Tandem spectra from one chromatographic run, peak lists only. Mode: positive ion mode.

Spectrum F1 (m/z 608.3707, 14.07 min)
262.0425 | 0.14 / 461.8127 | 0.20 / 471.2186 | 0.14 / 472.3318 | 0.23 / 473.2341 | 0.13 / 493.2292 | 0.13 / 503.3578 | 0.16 / 507.3354 | 0.27 / 510.4748 | 0.13 / 521.1646 | 0.13 / 533.4791 | 0.21 / 535.2632 | 0.19 / 545.3583 | 0.16 / 548.2693 | 0.65 / 549.2919 | 0.36 / 552.0972 | 0.42 / 553.1767 | 0.46 / 563.4289 | 0.24 / 573.3632 | 0.16 / 590.3113 | 1.00 / 591.3040 | 0.47 / 592.1550 | 0.16

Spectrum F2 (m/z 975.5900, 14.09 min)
262.9099 | 0.02 / 319.2331 | 0.09 / 320.1248 | 0.03 / 321.0966 | 0.03 / 375.1675 | 0.32 / 376.2182 | 0.34 / 377.2064 | 0.17 / 431.1773 | 0.26 / 432.2829 | 0.40 / 433.3080 | 0.13 / 487.3539 | 0.46 / 488.3340 | 1.00 / 489.2844 | 0.49 / 527.2076 | 0.05 / 856.5511 | 0.02 / 878.5537 | 0.03 / 903.7383 | 0.02 / 919.4264 | 0.13 / 924.4567 | 0.03 / 931.6975 | 0.02 / 939.2982 | 0.03 / 957.5613 | 0.07

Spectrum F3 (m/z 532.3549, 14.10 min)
319.1087 | 0.05 / 375.1726 | 1.00 / 431.2350 | 0.83 / 487.2975 | 0.27 / 532.3557 | 0.05

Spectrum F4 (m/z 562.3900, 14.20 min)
309.3755 | 0.08 / 323.1981 | 0.09 / 431.1989 | 0.12 / 433.2949 | 0.10 / 445.3125 | 0.10 / 459.3417 | 0.09 / 461.1733 | 0.13 / 465.2996 | 0.13 / 470.2289 | 0.10 / 471.2630 | 0.09 / 485.4815 | 0.10 / 487.4061 | 0.92 / 489.4069 | 0.20 / 499.3224 | 0.29 / 501.4849 | 0.10 / 502.4626 | 0.26 / 504.3295 | 0.10 / 517.2720 | 1.00 / 520.2475 | 0.08 / 526.4622 | 0.08 / 544.4263 | 0.57 / 545.3209 | 0.61

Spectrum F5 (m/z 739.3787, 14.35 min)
184.9809 | 0.29 / 275.1669 | 0.30 / 325.2075 | 0.34 / 379.3825 | 0.28 / 409.1529 | 0.26 / 471.1052 | 0.26 / 500.5236 | 0.34 / 516.5789 | 0.32 / 553.6147 | 0.52 / 554.5488 | 0.34 / 609.4005 | 0.29 / 637.1880 | 0.39 / 640.5580 | 0.34 / 641.4636 | 0.41 / 652.6819 | 0.50 / 656.0150 | 0.30 / 665.4202 | 0.91 / 696.3799 | 0.27 / 703.3407 | 0.86 / 720.9259 | 0.58 / 721.6637 | 0.99 / 722.5588 | 1.00

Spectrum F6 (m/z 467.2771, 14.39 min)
197.1407 | 0.07 / 215.0958 | 0.10 / 243.0703 | 0.10 / 261.0140 | 0.10 / 313.3868 | 0.03 / 369.4507 | 0.05 / 371.2427 | 0.18 / 387.2361 | 0.06 / 388.2798 | 0.05 / 389.2422 | 0.67 / 404.1947 | 0.09 / 407.2178 | 0.08 / 407.9619 | 0.03 / 409.1501 | 0.04 / 410.1979 | 0.03 / 411.2438 | 0.12 / 417.3224 | 0.14 / 421.3892 | 0.05 / 422.3742 | 0.22 / 435.2916 | 0.59 / 449.2769 | 1.00 / 450.2538 | 0.20

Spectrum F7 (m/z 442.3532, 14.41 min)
95.1115 | 0.06 / 109.1224 | 0.06 / 123.1219 | 0.08 / 137.0800 | 0.08 / 144.1519 | 0.05 / 144.9741 | 0.41 / 151.1345 | 0.09 / 165.1819 | 0.08 / 221.1252 | 0.29 / 239.1682 | 1.00 / 245.2160 | 0.30 / 263.2130 | 0.20 / 270.2487 | 0.13 / 271.1841 | 0.18 / 281.2230 | 0.11 / 316.2947 | 0.05 / 365.2864 | 0.11 / 379.2029 | 0.23 / 383.2764 | 0.68 / 397.2953 | 0.77 / 424.3579 | 0.23 / 425.4099 | 0.08

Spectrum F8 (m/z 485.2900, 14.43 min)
235.0398 | 0.11 / 291.2731 | 0.19 / 299.3407 | 0.19 / 306.2211 | 0.15 / 321.1960 | 0.12 / 335.2355 | 0.13 / 359.1850 | 0.86 / 368.3226 | 0.11 / 404.3679 | 0.23 / 411.2440 | 0.17 / 421.5099 | 0.13 / 422.3334 | 0.36 / 425.3076 | 0.19 / 427.2760 | 0.17 / 428.1204 | 0.12 / 429.2229 | 0.44 / 439.2665 | 0.13 / 440.3618 | 0.40 / 449.1985 | 0.12 / 467.4378 | 1.00 / 468.3029 | 0.25 / 476.9314 | 0.98

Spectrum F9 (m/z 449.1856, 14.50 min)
95.0857 | 0.08 / 96.0891 | 0.03 / 98.9843 | 0.13 / 109.1015 | 0.05 / 117.0100 | 0.06 / 123.1178 | 0.02 / 136.9999 | 0.61 / 138.0033 | 0.09 / 147.0205 | 0.03 / 155.0104 | 1.00 / 156.0139 | 0.12 / 193.0259 | 0.34 / 194.0291 | 0.11 / 211.0363 | 0.24 / 212.0399 | 0.06 / 240.2397 | 0.03 / 243.0190 | 0.04 / 244.0213 | 0.02 / 313.2739 | 0.17 / 314.2770 | 0.44

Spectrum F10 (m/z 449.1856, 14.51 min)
137.0052 | 0.03 / 146.9777 | 0.04 / 148.0358 | 0.02 / 154.9685 | 0.11 / 193.0264 | 0.04 / 211.0240 | 0.06 / 239.2689 | 0.02 / 243.0077 | 0.57 / 243.9969 | 0.26 / 313.2961 | 1.00 / 314.2903 | 0.70 / 418.2243 | 0.22

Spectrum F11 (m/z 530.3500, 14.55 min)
155.0104 | 0.06 / 198.9742 | 0.07 / 247.0568 | 0.03 / 313.2741 | 1.00 / 393.2422 | 0.02 / 437.2040 | 0.02 / 438.2083 | 0.13 / 449.2661 | 0.04

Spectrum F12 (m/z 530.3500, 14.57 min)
313.2730 | 0.06 / 359.2533 | 0.03 / 438.2495 | 0.05 / 449.2708 | 0.29 / 467.2589 | 1.00 / 485.2428 | 0.72 / 512.3751 | 0.03

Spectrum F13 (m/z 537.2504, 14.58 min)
149.0449 | 0.89 / 150.0439 | 0.15 / 167.0553 | 0.12 / 184.0733 | 0.47 / 221.0843 | 0.14 / 222.0841 | 0.08 / 223.0632 | 0.13 / 224.0635 | 0.06 / 239.0957 | 0.07 / 281.0512 | 0.74 / 282.0517 | 0.81 / 299.0620 | 0.90 / 300.0624 | 1.00 / 327.9666 | 0.08 / 341.0185 | 0.08 / 342.0184 | 0.11 / 344.9777 | 0.18 / 345.9763 | 0.28 / 359.0271 | 0.09 / 360.0289 | 0.19 / 415.0364 | 0.19 / 416.0369 | 0.72

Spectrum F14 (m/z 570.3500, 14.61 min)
104.1072 | 0.54 / 105.1105 | 0.16 / 124.9998 | 0.02 / 184.0734 | 1.00 / 185.0771 | 0.33 / 186.0779 | 0.20 / 509.2042 | 0.06 / 552.3355 | 0.11 / 570.3460 | 0.12

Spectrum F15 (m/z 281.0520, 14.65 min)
83.0545 | 0.04 / 122.9820 | 0.03 / 135.1410 | 0.03 / 139.0246 | 0.03 / 149.1302 | 0.04 / 155.1266 | 0.05 / 189.1006 | 0.05 / 193.1582 | 0.04 / 207.1342 | 0.03 / 221.0703 | 0.56 / 222.0203 | 0.03 / 223.1396 | 0.06 / 225.0272 | 0.05 / 235.1263 | 0.21 / 239.1563 | 0.03 / 245.2187 | 0.20 / 246.1068 | 0.03 / 250.1748 | 0.04 / 253.1960 | 0.04 / 262.3239 | 0.07 / 263.2028 | 1.00 / 264.1367 | 0.06

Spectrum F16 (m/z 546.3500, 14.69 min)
184.0177 | 0.14 / 185.0598 | 0.08 / 185.9846 | 0.03 / 361.2737 | 0.07 / 441.2434 | 0.04 / 483.3517 | 0.03 / 485.2361 | 0.07 / 486.2787 | 0.02 / 501.2737 | 0.11 / 528.3156 | 0.50 / 529.3915 | 1.00

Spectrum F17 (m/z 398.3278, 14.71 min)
85.0479 | 0.09 / 156.9943 | 0.04 / 199.1144 | 0.03 / 213.1986 | 0.03 / 219.2110 | 0.13 / 227.2292 | 0.07 / 237.1939 | 0.18 / 238.2605 | 0.02 / 241.1741 | 0.05 / 255.1789 | 0.10 / 269.1666 | 0.13 / 272.1706 | 0.05 / 283.1670 | 0.15 / 297.2670 | 0.05 / 299.2405 | 0.16 / 335.2167 | 0.06 / 338.2336 | 0.03 / 339.2383 | 1.00 / 340.1769 | 0.09 / 353.3003 | 0.17 / 380.3124 | 0.09 / 381.3493 | 0.07

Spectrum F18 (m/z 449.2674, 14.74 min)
154.9106 | 0.07 / 192.9233 | 0.04 / 210.9731 | 0.03 / 242.9612 | 0.16 / 313.2281 | 1.00 / 313.8554 | 0.05 / 404.2051 | 0.13 / 417.1408 | 0.04 / 449.2655 | 0.04

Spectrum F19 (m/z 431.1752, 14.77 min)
159.1029 | 0.04 / 209.0050 | 0.03 / 210.8861 | 0.03 / 213.1693 | 0.02 / 215.1259 | 0.11 / 223.1379 | 0.04 / 237.0924 | 0.03 / 241.2586 | 0.10 / 243.0898 | 0.05 / 271.1928 | 0.31 / 279.0529 | 0.12 / 311.3742 | 0.05 / 318.9677 | 0.30 / 320.8930 | 0.41 / 335.1636 | 0.74 / 343.0091 | 0.09 / 353.1343 | 0.06 / 374.3080 | 0.03 / 375.1320 | 1.00 / 376.0285 | 0.04 / 386.3148 | 0.05 / 413.3339 | 0.08

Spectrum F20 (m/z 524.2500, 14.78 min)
104.1071 | 0.04 / 106.0500 | 0.06 / 120.9663 | 0.33 / 145.9981 | 0.04 / 164.0084 | 0.52 / 184.0735 | 0.10 / 186.0785 | 0.02 / 203.1788 | 0.03 / 339.2899 | 0.12 / 361.2740 | 0.36 / 383.2559 | 0.48 / 401.2660 | 0.02 / 463.2174 | 0.02 / 467.2049 | 0.02 / 481.2328 | 1.00

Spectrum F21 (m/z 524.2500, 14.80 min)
164.0253 | 0.07 / 339.2550 | 0.11 / 383.3517 | 0.04 / 401.3587 | 0.06 / 419.2130 | 0.02 / 461.4619 | 0.02 / 463.2851 | 0.03 / 479.2937 | 0.14 / 481.2679 | 1.00 / 482.2893 | 0.07 / 505.3989 | 0.03 / 506.3337 | 0.26 / 507.3797 | 0.03

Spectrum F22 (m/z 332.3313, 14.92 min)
117.1210 | 0.03 / 119.0087 | 0.73 / 123.1460 | 0.03 / 127.0095 | 0.04 / 169.0118 | 0.06 / 179.0152 | 0.03 / 185.0483 | 0.04 / 212.2178 | 1.00 / 213.1398 | 0.07 / 253.0274 | 0.03 / 254.0582 | 0.03 / 255.1794 | 0.05 / 256.0928 | 0.04 / 269.2639 | 0.16 / 272.0216 | 0.03 / 273.1432 | 0.03 / 287.0754 | 0.49 / 288.1868 | 0.02 / 290.2878 | 0.21 / 291.1766 | 0.06 / 314.2243 | 0.15 / 315.2689 | 0.22

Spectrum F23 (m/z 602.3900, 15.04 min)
265.3336 | 0.04 / 328.2100 | 0.04 / 496.3906 | 0.05 / 497.3343 | 0.07 / 501.2586 | 0.03 / 502.8422 | 0.08 / 517.1109 | 0.04 / 527.4586 | 0.03 / 528.3859 | 0.03 / 539.3835 | 0.07 / 540.2215 | 0.03 / 542.1633 | 0.06 / 543.2458 | 0.19 / 544.3845 | 1.00 / 545.4706 | 0.08 / 546.5098 | 0.05 / 557.2744 | 0.10 / 567.2673 | 0.03 / 582.4594 | 0.03 / 584.4584 | 0.26 / 585.5078 | 0.17 / 594.0942 | 0.09

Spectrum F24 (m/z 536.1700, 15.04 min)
104.1070 | 0.03 / 147.0658 | 0.04 / 149.0450 | 0.51 / 167.0556 | 0.10 / 184.0733 | 0.30 / 221.0844 | 0.11 / 223.0634 | 0.11 / 225.0423 | 0.03 / 239.0950 | 0.06 / 281.0515 | 0.79 / 297.0834 | 0.03 / 299.0621 | 1.00 / 326.9656 | 0.05 / 341.0179 | 0.11 / 344.9766 | 0.15 / 359.0290 | 0.16 / 415.0371 | 0.57 / 503.1072 | 0.08

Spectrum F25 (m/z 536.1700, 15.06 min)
183.9992 | 0.06 / 281.0022 | 0.26 / 478.3134 | 0.03 / 503.1096 | 0.39 / 518.4787 | 0.10 / 519.1402 | 1.00

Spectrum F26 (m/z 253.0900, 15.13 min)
109.0202 | 0.03 / 113.1435 | 0.03 / 123.1365 | 0.05 / 137.0898 | 0.05 / 151.1609 | 0.06 / 155.1173 | 0.05 / 167.0844 | 0.02 / 169.1112 | 0.15 / 175.0768 | 0.09 / 177.0882 | 0.07 / 179.1933 | 0.04 / 193.1021 | 0.15 / 194.9974 | 0.42 / 196.0063 | 0.03 / 197.1553 | 0.05 / 207.2394 | 0.13 / 208.0747 | 0.02 / 209.1394 | 0.03 / 211.0199 | 0.52 / 217.1848 | 0.15 / 235.1230 | 1.00 / 235.9328 | 0.09

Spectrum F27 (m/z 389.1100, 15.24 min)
149.0410 | 0.05 / 187.1874 | 0.04 / 207.1624 | 0.06 / 256.9483 | 0.03 / 266.2502 | 0.04 / 269.2021 | 0.04 / 277.0716 | 0.05 / 279.1093 | 0.03 / 296.9398 | 0.17 / 301.1903 | 0.18 / 307.3347 | 0.05 / 311.1863 | 0.03 / 315.1368 | 0.09 / 325.3688 | 0.07 / 326.2438 | 0.16 / 329.1324 | 0.07 / 331.1778 | 0.14 / 333.1178 | 0.25 / 344.2284 | 0.25 / 353.1842 | 0.07 / 371.2686 | 1.00 / 372.1962 | 0.16

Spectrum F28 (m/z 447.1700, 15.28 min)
85.1071 | 0.02 / 141.0487 | 0.11 / 158.9408 | 0.04 / 177.0432 | 0.03 / 213.1639 | 0.02 / 215.0514 | 0.10 / 222.9427 | 0.09 / 241.0508 | 0.05 / 243.0849 | 0.03 / 258.9553 | 0.12 / 271.1249 | 0.18 / 279.0770 | 0.23 / 289.1385 | 0.14 / 307.1193 | 0.06 / 335.1003 | 1.00 / 391.0634 | 0.84 / 429.3568 | 0.03 / 431.1069 | 0.17

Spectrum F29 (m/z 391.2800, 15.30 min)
113.0355 | 0.32 / 148.9981 | 0.96 / 166.9704 | 0.24 / 261.0044 | 0.20 / 279.1027 | 1.00 / 335.1216 | 0.09 / 346.2336 | 0.03 / 373.3483 | 0.09 / 374.1234 | 0.02 / 391.2799 | 0.02

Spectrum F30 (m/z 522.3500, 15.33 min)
104.1071 | 0.39 / 105.1104 | 0.13 / 124.9998 | 0.02 / 184.0733 | 1.00 / 185.0770 | 0.37 / 186.0778 | 0.25 / 504.3353 | 0.05 / 522.3456 | 0.07

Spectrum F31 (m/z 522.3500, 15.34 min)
183.9939 | 0.30 / 185.0181 | 0.11 / 185.9877 | 0.04 / 502.3581 | 0.04 / 503.3622 | 0.60 / 504.3615 | 1.00 / 505.3195 | 0.03

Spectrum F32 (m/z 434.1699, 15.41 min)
166.9874 | 0.02 / 297.0320 | 0.21 / 322.8622 | 0.03 / 371.0977 | 0.11 / 389.0064 | 1.00

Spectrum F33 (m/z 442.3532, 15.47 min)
137.1134 | 0.03 / 144.9749 | 0.10 / 221.2202 | 0.07 / 239.2533 | 0.17 / 242.1717 | 0.05 / 245.2115 | 0.05 / 263.2420 | 0.05 / 270.2393 | 0.12 / 271.1562 | 0.23 / 288.1510 | 0.02 / 309.2627 | 0.02 / 337.1786 | 0.03 / 361.3836 | 0.02 / 365.3947 | 0.02 / 379.3490 | 0.17 / 383.2874 | 0.11 / 384.3770 | 0.03 / 397.2770 | 1.00 / 398.0840 | 0.03 / 424.3120 | 0.21 / 425.3095 | 0.12 / 442.3483 | 0.88

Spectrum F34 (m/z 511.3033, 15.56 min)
163.0383 | 0.03 / 195.1349 | 0.04 / 267.1865 | 0.04 / 335.1765 | 0.04 / 339.2026 | 0.18 / 355.1291 | 0.03 / 364.2648 | 0.03 / 409.0607 | 0.03 / 412.1713 | 0.05 / 413.4500 | 0.05 / 419.3329 | 0.08 / 432.0869 | 0.07 / 448.3271 | 0.10 / 451.1206 | 0.04 / 453.2878 | 0.09 / 455.3140 | 0.05 / 465.3860 | 0.27 / 466.2772 | 1.00 / 475.3701 | 0.12 / 493.3171 | 0.36 / 494.3434 | 0.11 / 495.2495 | 0.03

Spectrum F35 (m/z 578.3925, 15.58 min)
197.2175 | 0.08 / 240.2168 | 0.09 / 265.2145 | 0.07 / 437.3765 | 0.22 / 448.3676 | 0.13 / 461.1701 | 0.07 / 497.3992 | 0.18 / 501.2086 | 0.08 / 504.2721 | 0.10 / 515.2582 | 0.16 / 517.5475 | 0.11 / 518.3921 | 0.13 / 519.3481 | 0.12 / 520.4684 | 1.00 / 533.0724 | 0.17 / 533.8373 | 0.08 / 542.2540 | 0.18 / 543.2790 | 0.19 / 547.4413 | 0.08 / 560.4031 | 0.65 / 561.4252 | 0.27 / 569.6437 | 0.17

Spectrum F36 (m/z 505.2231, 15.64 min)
131.9673 | 0.29 / 184.8669 | 0.26 / 228.7425 | 0.28 / 243.8427 | 0.32 / 341.3771 | 0.29 / 342.0959 | 0.28 / 364.2817 | 0.55 / 376.1753 | 0.48 / 445.2639 | 1.00 / 473.3426 | 0.30 / 505.2297 | 0.44

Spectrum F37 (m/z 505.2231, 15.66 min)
283.0400 | 0.03 / 331.1807 | 0.02 / 361.3257 | 0.03 / 362.2652 | 0.10 / 363.2979 | 0.05 / 364.2843 | 0.19 / 417.1929 | 0.04 / 442.3197 | 0.03 / 444.3664 | 0.05 / 445.2682 | 0.08 / 446.3077 | 0.06 / 447.4427 | 0.04 / 460.3364 | 0.06 / 461.2745 | 0.04 / 462.3112 | 0.03 / 463.4203 | 0.02 / 468.9680 | 0.02 / 485.3813 | 0.06 / 486.3109 | 0.05 / 487.3144 | 1.00 / 488.3116 | 0.79

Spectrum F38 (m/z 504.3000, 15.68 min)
361.2621 | 0.05 / 362.2933 | 0.05 / 363.2856 | 0.26 / 441.4239 | 0.02 / 443.2750 | 0.04 / 444.2938 | 0.04 / 445.2934 | 0.02 / 459.3773 | 0.03 / 484.3689 | 0.04 / 485.7247 | 0.03 / 486.3392 | 1.00 / 487.3383 | 0.50

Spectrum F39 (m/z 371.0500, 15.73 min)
111.1297 | 0.05 / 129.0346 | 0.24 / 146.9689 | 0.21 / 194.9996 | 0.26 / 227.2282 | 0.03 / 241.0766 | 0.26 / 259.1543 | 0.88 / 259.9430 | 0.03 / 268.2644 | 0.09 / 287.0117 | 0.03 / 295.0494 | 0.11 / 309.3098 | 0.03 / 311.1154 | 0.08 / 315.2152 | 0.05 / 325.2504 | 0.07 / 326.3089 | 0.04 / 328.1989 | 0.05 / 329.0004 | 1.00 / 329.9043 | 0.06 / 352.2704 | 0.06 / 353.2725 | 0.37 / 355.0418 | 0.54

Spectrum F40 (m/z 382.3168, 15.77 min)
103.0502 | 1.00 / 123.1051 | 0.03 / 131.1645 | 0.03 / 175.0359 | 0.57 / 192.1516 | 0.03 / 220.1636 | 0.02 / 280.0352 | 0.03 / 281.0913 | 0.02 / 319.2101 | 0.03 / 322.1768 | 0.04 / 323.2400 | 0.04 / 324.1785 | 0.04 / 327.2242 | 0.03 / 337.0883 | 0.40 / 340.2218 | 0.05 / 346.2009 | 0.04 / 347.2019 | 0.11 / 364.2228 | 0.30 / 365.1940 | 0.08

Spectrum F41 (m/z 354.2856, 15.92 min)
103.0516 | 1.00 / 175.0358 | 0.77 / 267.0176 | 0.02 / 309.1494 | 0.08 / 336.1791 | 0.09 / 337.1567 | 0.40

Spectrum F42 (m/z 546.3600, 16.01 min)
184.0113 | 0.93 / 361.2787 | 0.06 / 441.3315 | 0.02 / 483.3282 | 0.02 / 485.2565 | 0.15 / 501.2853 | 0.03 / 528.4067 | 1.00 / 529.4034 | 0.24

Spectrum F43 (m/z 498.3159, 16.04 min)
184.1234 | 0.02 / 186.0422 | 0.05 / 230.0505 | 1.00 / 230.7545 | 0.06 / 313.2357 | 0.02 / 395.2001 | 0.03 / 417.2967 | 0.02 / 435.3032 | 0.16 / 435.9371 | 0.02 / 452.6533 | 0.03 / 453.3619 | 0.21 / 454.4338 | 0.20 / 463.1996 | 0.03 / 480.3514 | 0.17 / 481.3752 | 0.11 / 482.3808 | 0.02

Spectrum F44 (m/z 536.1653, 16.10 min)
104.1073 | 0.03 / 147.0658 | 0.05 / 149.0451 | 0.58 / 167.0557 | 0.12 / 184.0735 | 0.13 / 221.0847 | 0.13 / 223.0638 | 0.10 / 225.0428 | 0.04 / 239.0951 | 0.06 / 281.0517 | 0.77 / 299.0623 | 1.00 / 326.9662 | 0.06 / 341.0180 | 0.11 / 344.9769 | 0.23 / 355.0692 | 0.03 / 359.0293 | 0.16 / 415.0374 | 0.47 / 503.1096 | 0.03

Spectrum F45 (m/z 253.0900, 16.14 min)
111.0318 | 0.03 / 137.1414 | 0.06 / 141.1113 | 0.05 / 143.0240 | 0.02 / 165.8379 | 0.03 / 168.8897 | 0.02 / 175.0333 | 0.03 / 177.0722 | 0.04 / 179.2028 | 0.03 / 183.1723 | 0.03 / 191.1607 | 0.02 / 193.1858 | 0.09 / 194.9606 | 0.31 / 197.1551 | 0.09 / 207.1676 | 0.10 / 210.9678 | 0.53 / 217.1449 | 0.20 / 225.1145 | 0.02 / 235.1298 | 1.00

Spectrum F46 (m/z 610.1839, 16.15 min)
149.0450 | 0.16 / 167.0559 | 0.03 / 184.0733 | 0.13 / 221.0845 | 0.29 / 225.0431 | 0.03 / 239.0951 | 0.14 / 266.9995 | 0.04 / 281.0515 | 0.16 / 285.0101 | 0.31 / 299.0623 | 0.21 / 344.9763 | 0.05 / 355.0703 | 1.00 / 400.9850 | 0.12 / 415.0374 | 0.10 / 418.9965 | 0.07 / 425.3256 | 0.02

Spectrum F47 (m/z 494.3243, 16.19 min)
104.1036 | 0.08 / 184.0560 | 0.32 / 431.2126 | 0.04 / 439.1274 | 0.03 / 448.4458 | 0.02 / 449.3325 | 0.23 / 476.3036 | 1.00 / 477.2315 | 0.05

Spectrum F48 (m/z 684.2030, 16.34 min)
149.0451 | 0.33 / 167.0553 | 0.05 / 184.0733 | 0.22 / 207.0313 | 0.03 / 221.0847 | 0.33 / 223.0633 | 0.08 / 225.0431 | 0.30 / 239.0951 | 0.16 / 266.9988 | 0.05 / 281.0513 | 0.12 / 285.0096 | 0.25 / 299.0623 | 0.15 / 326.9677 | 0.03 / 341.0181 | 0.66 / 355.0702 | 0.61 / 359.0290 | 1.00 / 400.9845 | 0.09 / 415.0376 | 0.04 / 418.9923 | 0.05 / 429.0890 | 0.31 / 475.0060 | 0.05 / 680.4291 | 0.03

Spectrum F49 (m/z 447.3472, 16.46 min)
141.0638 | 0.64 / 149.0398 | 0.05 / 167.0250 | 0.04 / 279.1466 | 0.05 / 287.3541 | 0.04 / 289.0457 | 1.00 / 289.7509 | 0.03 / 307.2235 | 0.40 / 307.9326 | 0.04 / 335.2105 | 0.10 / 342.1665 | 0.03 / 343.1472 | 0.03 / 353.3385 | 0.10 / 373.1631 | 0.07 / 384.2888 | 0.03 / 387.1106 | 0.03 / 391.1051 | 0.24 / 402.2614 | 0.11 / 411.1657 | 0.06 / 429.2573 | 0.28 / 430.2506 | 0.09 / 431.1135 | 0.85

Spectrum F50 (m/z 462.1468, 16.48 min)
341.2416 | 0.02 / 381.1907 | 0.04 / 399.2087 | 0.06 / 417.2374 | 0.05 / 426.2823 | 0.03 / 443.1796 | 0.03 / 444.4244 | 0.18 / 445.1338 | 1.00 / 446.1022 | 0.04 / 453.7657 | 0.04

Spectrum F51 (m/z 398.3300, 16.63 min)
85.0811 | 0.06 / 199.0801 | 0.04 / 219.0807 | 0.02 / 227.2064 | 0.03 / 237.2380 | 0.18 / 255.2072 | 0.05 / 299.1094 | 0.15 / 335.1888 | 0.07 / 339.2018 | 1.00 / 340.2676 | 0.09 / 341.1400 | 0.03 / 353.1781 | 0.18 / 380.3019 | 0.09 / 381.2151 | 0.04

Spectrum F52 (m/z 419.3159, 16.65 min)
123.0944 | 0.04 / 127.0158 | 0.66 / 148.9454 | 0.11 / 162.9885 | 0.09 / 180.9538 | 0.07 / 265.2230 | 0.13 / 275.0619 | 1.00 / 283.2839 | 0.04 / 289.0683 | 0.07 / 293.1779 | 0.48 / 338.3022 | 0.05 / 345.3708 | 0.06 / 356.2069 | 0.07 / 359.0832 | 0.08 / 373.2325 | 0.08 / 374.1606 | 0.23 / 375.0395 | 0.07 / 377.0938 | 0.08 / 383.2001 | 0.09 / 401.2314 | 0.48 / 402.2603 | 0.18 / 419.3102 | 0.25

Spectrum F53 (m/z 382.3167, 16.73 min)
103.0546 | 1.00 / 175.0508 | 0.55 / 209.1846 | 0.03 / 222.2070 | 0.03 / 277.2819 | 0.02 / 298.3354 | 0.02 / 309.2203 | 0.02 / 319.3246 | 0.04 / 322.2223 | 0.04 / 327.1743 | 0.03 / 334.2450 | 0.03 / 337.2578 | 0.29 / 341.0187 | 0.03 / 346.3683 | 0.04 / 364.3685 | 0.24 / 365.3475 | 0.15

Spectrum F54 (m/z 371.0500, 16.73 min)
116.9681 | 0.15 / 159.0149 | 0.03 / 192.8975 | 0.02 / 195.0360 | 1.00 / 252.9550 | 0.02 / 268.9498 | 0.09 / 310.9971 | 0.10 / 329.0076 | 0.10 / 353.0439 | 0.04 / 371.0549 | 0.06

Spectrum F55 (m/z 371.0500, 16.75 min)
111.0744 | 0.03 / 128.9857 | 0.21 / 147.0594 | 0.21 / 195.0512 | 0.19 / 241.1023 | 0.24 / 252.9409 | 0.02 / 259.0810 | 0.63 / 268.2787 | 0.06 / 268.9920 | 0.04 / 282.2916 | 0.03 / 286.9743 | 0.02 / 294.9892 | 0.10 / 309.2941 | 0.02 / 310.9864 | 0.07 / 313.1039 | 0.03 / 325.2567 | 0.07 / 326.2286 | 0.07 / 328.9592 | 1.00 / 330.0878 | 0.03 / 353.1102 | 0.27 / 354.2461 | 0.08 / 355.0526 | 0.28

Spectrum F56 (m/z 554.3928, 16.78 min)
221.2214 | 0.03 / 229.1093 | 0.04 / 283.1859 | 0.03 / 283.8911 | 0.05 / 309.1116 | 0.04 / 327.2610 | 0.08 / 375.2653 | 0.04 / 398.1912 | 0.03 / 399.0565 | 0.03 / 413.2089 | 0.16 / 433.3756 | 0.03 / 473.4030 | 0.09 / 478.8897 | 0.06 / 491.3996 | 0.14 / 496.2973 | 0.55 / 498.2271 | 0.06 / 509.3439 | 1.00 / 510.1824 | 0.12 / 511.0962 | 0.03 / 512.8816 | 0.04 / 536.3376 | 0.17 / 537.4579 | 0.36

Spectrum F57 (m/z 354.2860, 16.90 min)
103.0347 | 1.00 / 175.0422 | 0.74 / 267.1614 | 0.02 / 308.2882 | 0.02 / 309.2307 | 0.07 / 336.3283 | 0.10 / 337.2438 | 0.39

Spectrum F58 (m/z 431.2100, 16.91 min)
95.0258 | 0.14 / 98.9843 | 0.50 / 140.9865 | 0.07 / 149.0377 | 0.01 / 161.0727 | 0.14 / 161.0965 | 0.03 / 207.0568 | 0.01 / 208.9531 | 0.07 / 210.9501 | 0.04 / 225.0440 | 0.42 / 225.0674 | 0.18 / 281.1300 | 0.04 / 311.2941 | 0.03 / 337.1932 | 0.07 / 343.0171 | 0.02 / 361.0251 | 0.02 / 431.2112 | 1.00

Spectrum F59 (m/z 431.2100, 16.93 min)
161.0174 | 0.07 / 208.8731 | 0.10 / 210.9141 | 0.05 / 224.9700 | 0.71 / 226.0551 | 0.04 / 237.0198 | 0.13 / 281.1850 | 0.05 / 311.2305 | 0.08 / 318.8867 | 0.48 / 319.8985 | 0.05 / 320.8670 | 1.00 / 321.8984 | 0.06 / 337.1658 | 0.11 / 342.0247 | 0.04 / 342.9460 | 0.25 / 368.2156 | 0.06 / 375.1614 | 0.17 / 385.3556 | 0.03 / 386.2560 | 0.13 / 395.1328 | 0.05 / 413.3004 | 0.22 / 414.4048 | 0.05

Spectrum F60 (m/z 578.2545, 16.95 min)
194.9960 | 0.03 / 249.9265 | 0.09 / 265.3123 | 0.03 / 268.0324 | 0.13 / 294.0187 | 0.11 / 321.9695 | 1.00 / 322.9693 | 0.04 / 324.1523 | 0.06 / 479.1523 | 0.03 / 488.3458 | 0.09 / 490.4538 | 0.03 / 504.2829 | 0.05 / 505.1981 | 0.03 / 515.3641 | 0.03 / 517.5295 | 0.07 / 518.4100 | 0.24 / 520.3844 | 0.06 / 533.4718 | 0.05 / 535.3475 | 0.04 / 543.4128 | 0.04 / 560.2563 | 0.84 / 561.4135 | 0.09

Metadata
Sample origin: Mus musculus
Mass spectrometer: LTQ Orbitrap Velos
Study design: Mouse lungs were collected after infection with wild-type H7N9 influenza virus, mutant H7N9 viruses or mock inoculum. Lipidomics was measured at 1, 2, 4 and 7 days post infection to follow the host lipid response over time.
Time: 4 days
Method: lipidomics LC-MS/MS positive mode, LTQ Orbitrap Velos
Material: lung
Study: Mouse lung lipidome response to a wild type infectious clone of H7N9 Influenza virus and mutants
